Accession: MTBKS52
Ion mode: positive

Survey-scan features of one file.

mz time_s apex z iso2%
595.594 980 8.3e1 - -
549.502 980 5.3e1 - -
561.512 980 5.2e1 - -
519.459 980 3.5e1 - -
492.455 980 3.3e1 - -
617.576 981 7.9e1 - -
700.666 981 6.7e1 - -
714.693 981 4.8e1 - -
544.475 981 2.1e1 - -
764.813 981 2.0e1 - -
149.933 981 1.9e1 - -
112.521 981 1.6e1 - -
554.569 982 1.1e2 1 -
144.986 982 9.1e1 - -
637.646 982 8.4e1 - -
619.590 982 7.8e1 - -
704.703 982 7.5e1 - -
628.578 982 7.1e1 - -
586.530 982 5.5e1 - -
714.712 982 4.6e1 - -
661.646 982 8.1e1 - -
525.516 982 5.5e1 - -
699.654 982 4.2e1 - -
111.523 982 2.5e1 - -
660.642 983 9.8e1 - -
574.532 983 8.2e1 - -
589.545 983 6.9e1 - -
482.471 983 5.5e1 - -
441.335 983 4.7e1 - -
669.612 983 4.7e1 - -
701.657 983 4.2e1 - -
602.571 983 1.1e2 - -
674.657 983 9.3e1 - -
539.534 983 7.1e1 - -
670.630 983 6.7e1 - -
673.631 983 5.5e1 - -
672.651 984 7.9e1 - -
567.570 984 8.1e1 - -
569.574 984 6.7e1 - -
730.688 984 3.7e1 - -
